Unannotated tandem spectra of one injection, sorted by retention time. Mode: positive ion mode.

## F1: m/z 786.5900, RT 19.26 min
m/e              abundance [%]
=================================
186.0081         10
184.9983         28
184.0417         100

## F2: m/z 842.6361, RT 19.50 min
m/e              abundance [%]
=================================
824.8544         5
810.6953         4
807.6042         3
806.6550         4
785.2603         3
784.5759         67
783.4536         100
766.5952         2
742.5571         2
701.0762         4
659.6437         5
657.7192         2
505.2798         2
458.2718         10
183.9703         20

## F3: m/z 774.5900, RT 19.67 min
m/e              abundance [%]
=================================
756.6738         5
745.0845         2
715.5577         2
650.6053         4
390.2930         23
385.2869         8
186.0235         12
185.0328         28
184.0291         100

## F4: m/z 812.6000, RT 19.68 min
m/e              abundance [%]
=================================
753.5726         11
752.7704         3
186.0275         10
185.0225         29
184.0322         100

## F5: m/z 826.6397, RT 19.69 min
m/e              abundance [%]
=================================
809.5390         11
808.7549         37
794.6235         19
768.6445         76
767.5572         100
766.7490         9
764.6705         10
742.5990         8
685.6422         12
635.0067         8
627.5459         10
591.3127         6
546.4716         12
543.2061         7
520.4568         11
490.2560         6
464.2415         17
462.3649         8
268.0966         6
186.0227         6
184.9088         6
184.0093         46

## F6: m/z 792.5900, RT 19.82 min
m/e              abundance [%]
=================================
733.5948         18
732.6154         18
651.6260         14
612.6449         3
526.3804         12
506.4116         3
184.0246         100

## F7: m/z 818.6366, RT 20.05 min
m/e              abundance [%]
=================================
760.6541         100
759.6000         22
758.7321         3
184.0400         17

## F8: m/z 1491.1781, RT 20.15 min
m/e              abundance [%]
=================================
944.6969         3
943.6428         100
774.6670         8
761.5558         2
760.5974         76
745.5792         3
731.5863         52
713.6429         2

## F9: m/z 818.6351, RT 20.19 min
m/e              abundance [%]
=================================
760.6537         100
759.5381         10
526.5150         2
184.0198         18

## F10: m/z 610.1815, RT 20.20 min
m/e              abundance [%]
=================================
418.9951         6
415.0368         10
400.9847         16
355.0700         100
344.9766         5
326.9658         3
299.0618         18
285.0096         31
281.0512         21
266.9990         9
239.0951         12
225.0431         3
221.0844         33
167.0554         3
149.0449         19
147.0657         3

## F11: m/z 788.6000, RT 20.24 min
m/e              abundance [%]
=================================
185.9597         10
184.9926         24
184.0031         100

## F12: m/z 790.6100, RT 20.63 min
m/e              abundance [%]
=================================
188.0432         3
187.0229         11
186.0420         43
185.0373         55
184.0264         100

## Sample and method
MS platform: LTQ Velos ETD
Study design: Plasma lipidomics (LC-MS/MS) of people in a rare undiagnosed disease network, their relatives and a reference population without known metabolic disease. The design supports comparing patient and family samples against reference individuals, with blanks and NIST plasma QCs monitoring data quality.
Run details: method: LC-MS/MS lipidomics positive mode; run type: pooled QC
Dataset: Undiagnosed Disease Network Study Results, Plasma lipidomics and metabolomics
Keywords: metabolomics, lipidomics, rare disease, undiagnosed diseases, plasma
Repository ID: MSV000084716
